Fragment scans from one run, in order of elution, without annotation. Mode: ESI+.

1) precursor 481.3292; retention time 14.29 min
(481.3282 100); (167.9937 24); (168.9964 4)

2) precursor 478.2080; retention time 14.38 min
(167.9932 100); (478.2073 41); (380.1345 24); (293.2111 23); (362.1244 10); (168.9958 7); (169.9893 5); (97.0648 5); (167.1058 5); (93.0694 4); (381.1392 4); (81.0692 4); (109.1013 3); (311.2221 3)

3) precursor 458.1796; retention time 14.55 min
(458.1792 100); (107.0858 10); (119.0854 9); (121.1004 8); (93.0700 7); (133.1010 7); (135.1168 7); (95.0850 6); (167.9935 6); (147.1165 6); (81.0699 5); (163.1475 5); (149.1324 4); (123.1167 4)

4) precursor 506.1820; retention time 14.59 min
(506.1814 100); (191.1063 62); (316.0825 25); (450.1193 20); (260.0194 18); (272.0192 16); (175.0752 11); (328.0828 8); (167.9937 7); (177.1274 7); (192.1103 7); (451.1232 6); (317.0850 5); (147.0802 5)

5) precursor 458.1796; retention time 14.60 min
(458.1795 100); (121.1005 11); (95.0857 9); (441.3364 8); (135.1163 7); (163.1484 7); (107.0849 6); (93.0699 6); (81.0699 5); (147.1169 5); (133.1027 5); (109.1010 5); (119.0854 5); (105.0709 5)

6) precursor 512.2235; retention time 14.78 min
(512.2222 100); (283.1687 18); (177.1277 11); (167.9925 8); (284.1715 6); (361.2139 5)

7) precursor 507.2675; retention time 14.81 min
(283.1692 100); (339.2319 29); (284.1724 16); (167.9938 10); (175.1114 9); (340.2364 8); (177.1265 7); (297.1845 7); (434.1778 6); (147.1161 5); (191.1054 4); (121.1017 4); (133.1008 3)

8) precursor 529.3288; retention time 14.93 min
(529.3282 100); (527.3133 17); (167.9937 4); (283.1695 2)

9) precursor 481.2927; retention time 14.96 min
(437.3012 100); (481.2902 59); (438.3044 21); (329.2079 5); (167.9932 3)

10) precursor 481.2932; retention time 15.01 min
(437.3019 100); (481.2915 79); (438.3051 26); (167.9939 13); (329.2108 10); (165.1277 6)

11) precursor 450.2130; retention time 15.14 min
(167.9932 100); (450.2138 15); (265.2159 13); (168.9963 8); (169.9900 5); (283.2274 3); (266.2201 3); (121.1015 2); (177.1270 2); (95.0857 2); (125.0957 2); (81.0698 2); (258.0958 2); (169.1216 2)

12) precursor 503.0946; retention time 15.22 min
(167.9932 100); (336.1083 57); (177.1269 31); (318.0975 25); (307.2267 18); (371.2577 13); (340.1898 12); (81.0696 9); (337.1127 9); (168.9957 7); (178.1308 6); (193.1227 5); (373.2727 5); (169.9891 5)

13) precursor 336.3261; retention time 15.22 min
(283.1696 100); (177.1276 91); (336.3265 76); (167.9933 69); (109.1012 64); (81.0696 60); (133.1008 60); (95.0859 58); (319.2980 58); (121.1004 57); (201.1278 57); (119.0846 47); (227.1067 47); (121.0647 46)

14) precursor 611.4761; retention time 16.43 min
(306.2427 100); (374.3052 47); (307.2464 16); (611.4769 12); (375.3085 9); (250.1789 3); (460.3413 2)

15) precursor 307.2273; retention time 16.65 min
(72.0440 100); (307.2261 46); (165.1273 42); (109.0643 23); (120.0809 17)

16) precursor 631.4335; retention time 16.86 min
(631.4321 100); (283.1693 2)

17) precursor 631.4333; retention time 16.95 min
(631.4323 100); (283.1694 5); (177.1265 4); (95.0855 2)

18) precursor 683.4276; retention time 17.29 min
(683.4260 100); (329.2087 31); (330.2113 6); (165.1261 5); (167.9929 4)

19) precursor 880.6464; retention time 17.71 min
(212.1644 100); (880.6511 30); (213.1680 10); (286.2025 8); (184.1698 7); (230.1760 6); (99.0807 3); (121.1008 2); (304.2126 2); (265.2174 2); (287.2048 2); (167.9935 2); (283.1692 2); (139.1107 1)

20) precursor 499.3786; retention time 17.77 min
(177.1271 100); (499.3773 20); (178.1307 11); (179.1425 8); (137.0948 6); (119.0851 6); (161.0952 3)

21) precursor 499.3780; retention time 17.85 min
(177.1271 100); (499.3769 22); (179.1425 13); (178.1309 12); (119.0845 6); (321.2429 6); (137.0957 4); (149.1311 4); (161.0957 4)

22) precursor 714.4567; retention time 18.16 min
(283.1689 100); (714.4528 31); (339.2312 21); (284.1723 18); (340.2366 4); (259.1664 3)

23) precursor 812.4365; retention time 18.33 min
(307.2264 100); (283.1691 19); (308.2300 19); (339.2316 11); (251.1638 4); (284.1721 3); (340.2352 2); (289.2156 2); (309.2329 2)

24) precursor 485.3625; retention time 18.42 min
(177.1267 100); (178.1302 10); (485.3606 10); (137.0953 7); (119.0848 5); (149.1324 4); (161.0955 3); (167.9931 2); (135.0798 2); (133.1006 1); (212.1635 1); (165.1267 1)

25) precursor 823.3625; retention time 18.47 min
(283.1692 100); (318.1521 83); (339.2319 35); (823.3626 28); (284.1723 21); (176.0527 16); (319.1555 14); (162.0369 10); (285.1732 8); (340.2351 7); (177.1275 5); (131.0727 4); (300.1417 4); (320.1535 3)

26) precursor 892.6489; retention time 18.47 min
(212.1643 100); (892.6487 33); (213.1673 13); (230.1747 8); (184.1694 6); (286.2014 6); (197.1533 4); (424.3061 4); (121.1006 4); (99.0806 3); (889.5967 3); (890.6068 2); (167.9933 2); (736.5359 2)

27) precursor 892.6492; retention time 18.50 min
(212.1642 100); (892.6477 33); (213.1672 11); (184.1693 7); (230.1752 7); (286.2013 7); (197.1532 4); (167.9928 4); (424.3077 4); (99.0805 4); (121.1011 3); (890.4856 3); (139.1115 2); (304.2106 2)

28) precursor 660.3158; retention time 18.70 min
(283.1691 100); (660.3163 70); (273.1844 61); (177.1272 39); (224.0191 33); (339.2322 16); (284.1723 14); (217.1222 14); (227.1067 11); (274.1874 10); (167.9930 9); (604.2534 9); (163.1114 8); (261.1844 7)

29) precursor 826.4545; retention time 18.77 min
(321.2420 100); (283.1694 27); (322.2458 17); (339.2312 14); (284.1735 4); (307.2272 4); (319.2255 3); (340.2356 2); (323.2509 2); (265.1803 2); (167.9930 1); (179.1429 1)

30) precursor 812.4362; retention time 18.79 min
(307.2264 100); (283.1688 18); (308.2298 18); (339.2316 11); (284.1729 3); (251.1639 3); (340.2346 2); (289.2159 2); (309.2326 2)

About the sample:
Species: Burkholderia cenocepacia
Instrument: impact II
Extract: C18 SPE
Medium: M9 minimal medium
Method: positive mode, impact II
Strain: J2315
Title: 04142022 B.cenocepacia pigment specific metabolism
